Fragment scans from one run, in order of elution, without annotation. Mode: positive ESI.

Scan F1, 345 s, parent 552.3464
strong (>30%): 187.0590 211.1301 239.1643 340.3189 357.1860 409.2842
medium (5-30%): 181.1588 271.1206 283.2611 305.1297

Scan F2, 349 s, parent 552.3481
strong (>30%): 211.1351 239.1628 245.0343 255.1282 357.1830 385.2128 409.2943
medium (5-30%): 227.0933 287.1194 331.1392

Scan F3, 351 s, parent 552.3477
strong (>30%): 85.0285 169.0454 203.0117 211.1318 245.0363 245.1145 357.1935 409.2926
medium (5-30%): 287.1192 335.1320

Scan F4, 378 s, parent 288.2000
strong (>30%): 286.1804 288.2001
medium (5-30%): 146.0624 162.0499 174.0569 175.0647 186.0540 188.0815 198.0906 201.0737

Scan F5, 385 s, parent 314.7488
strong (>30%): 159.0699 163.9707 173.0800 174.0625 175.0645 176.0697 186.0518 187.1040 188.0745 313.2125

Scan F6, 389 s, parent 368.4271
strong (>30%): 368.4229
medium (5-30%): 95.0891 105.0648 190.0194 237.1475 261.2592 313.1871 324.3219 357.2229 359.2436

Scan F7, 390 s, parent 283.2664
strong (>30%): 83.0824 145.0590 146.0587 149.1329 165.1641 175.0588 185.1052 186.0577 198.0724 200.0665

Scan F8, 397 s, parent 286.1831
strong (>30%): 175.0624 186.0557 286.1862
medium (5-30%): 146.0589 147.0675 159.0636 174.9803 188.0724 201.0686 284.2998

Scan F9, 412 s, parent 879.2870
strong (>30%): 471.1046 473.1018
medium (5-30%): 116.0535 172.1162 472.1060 474.1039
weak (<5%): 173.1174 286.0371

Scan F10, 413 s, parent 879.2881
strong (>30%): 471.1049 473.1010
medium (5-30%): 116.0523 172.1158 472.1049 474.1074
weak (<5%): 286.0324

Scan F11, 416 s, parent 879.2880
strong (>30%): 471.1035 473.1015
medium (5-30%): 116.0548 172.1166 286.0432 286.1725 472.1059 475.1005 560.3386
weak (<5%): 174.1087

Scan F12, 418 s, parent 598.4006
strong (>30%): 596.2929
medium (5-30%): 253.1640 260.1650 302.2088 340.3748 407.3267 441.2133 497.2791 498.2754 598.4032

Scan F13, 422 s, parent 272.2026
strong (>30%): 184.0770 270.1826 272.2017
medium (5-30%): 146.0586 159.0658 160.0741 168.0825 172.0748 175.0614 185.0833

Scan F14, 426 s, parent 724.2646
strong (>30%): 683.2289 684.2311 685.2315
medium (5-30%): 241.1997 359.0500 399.0874 629.1757 667.1964 669.1962 686.2245

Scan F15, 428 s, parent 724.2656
strong (>30%): 683.2280 684.2350 685.2289
medium (5-30%): 241.2065 263.0964 359.0484 433.1161 549.2156 667.1989 668.2025

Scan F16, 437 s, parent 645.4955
strong (>30%): 645.4861
medium (5-30%): 134.9987 210.0809 214.0443 227.1066 260.1572 304.1833 414.4054 453.3362 615.3051

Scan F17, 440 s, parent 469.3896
strong (>30%): 172.1140 469.3833
medium (5-30%): 116.0521
weak (<5%): 149.1329 173.1283 258.0346 268.0931 269.0959 314.2036 368.3499

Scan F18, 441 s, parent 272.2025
strong (>30%): 272.2005
medium (5-30%): 159.0708 168.0849 172.0744 175.0643 184.0770 185.0829 186.0565 270.1864
weak (<5%): 160.0694

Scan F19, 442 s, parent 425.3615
strong (>30%): 423.3224
medium (5-30%): 131.0879 191.1813 200.0329 231.0624 244.1184 393.2732 407.2897
weak (<5%): 226.0996 353.3129

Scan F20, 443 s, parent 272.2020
strong (>30%): 159.0687 184.0739 270.1875 272.2012
medium (5-30%): 160.0962 173.0837 175.0593 183.0729 185.0841 186.0800

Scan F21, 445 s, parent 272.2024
strong (>30%): 159.0673 270.1867 272.2011
medium (5-30%): 129.0748 160.0687 172.0767 173.0849 175.0561 184.0729 198.0914

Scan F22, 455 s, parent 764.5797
strong (>30%): 102.1281
medium (5-30%): 100.0758 103.1338 175.1238 439.1870 581.5533 607.3964 608.3813 725.3793 726.3670

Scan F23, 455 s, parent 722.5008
strong (>30%): 495.2636 551.3278 607.3879 685.4388
medium (5-30%): 383.1345 439.2008 496.2652 552.3372 608.3968 663.4522

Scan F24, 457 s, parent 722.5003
strong (>30%): 439.2101 495.2715 551.3318 685.4448
medium (5-30%): 440.2126 496.2720 552.3277 607.3997 608.3876 686.4487

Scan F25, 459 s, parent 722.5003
strong (>30%): 495.2757 607.3990 685.4465
medium (5-30%): 439.2080 440.2071 496.2742 551.3351 552.3353 608.4105 686.4429

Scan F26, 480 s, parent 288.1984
strong (>30%): 186.0588 286.1846 288.1996
medium (5-30%): 147.0732 162.0589 174.0632 175.0644 187.0650 202.0923 217.1063

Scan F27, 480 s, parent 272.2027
strong (>30%): 159.0715 185.0820 272.2025
medium (5-30%): 172.0773 173.0556 174.0969 175.0636 184.0730 257.1155 270.1893

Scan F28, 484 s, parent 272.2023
strong (>30%): 172.0748 272.1989
medium (5-30%): 159.0669 160.0768 167.0626 171.0988 184.0740 185.0838 198.1183 270.1832

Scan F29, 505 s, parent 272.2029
strong (>30%): 159.0714 160.0704 172.0725 175.0675 184.0774 185.0852 270.1803
medium (5-30%): 173.0906 186.0820 188.0744

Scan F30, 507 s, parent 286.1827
strong (>30%): 175.0631 286.1811
medium (5-30%): 146.0612 172.0744 176.0774 184.0739 186.0571 187.0565 188.0672 189.0842

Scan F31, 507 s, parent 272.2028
strong (>30%): 184.0746 272.2010
medium (5-30%): 146.0538 159.0672 172.0820 173.0818 175.0639 185.0825 186.0901 270.1864

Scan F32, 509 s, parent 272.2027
strong (>30%): 272.2014
medium (5-30%): 159.0678 160.0742 172.0717 175.0640 184.0752 185.0789 186.0653 196.0733 270.1870

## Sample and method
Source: Pseudomonas aeruginosa
MS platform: microTOF LC
Preparation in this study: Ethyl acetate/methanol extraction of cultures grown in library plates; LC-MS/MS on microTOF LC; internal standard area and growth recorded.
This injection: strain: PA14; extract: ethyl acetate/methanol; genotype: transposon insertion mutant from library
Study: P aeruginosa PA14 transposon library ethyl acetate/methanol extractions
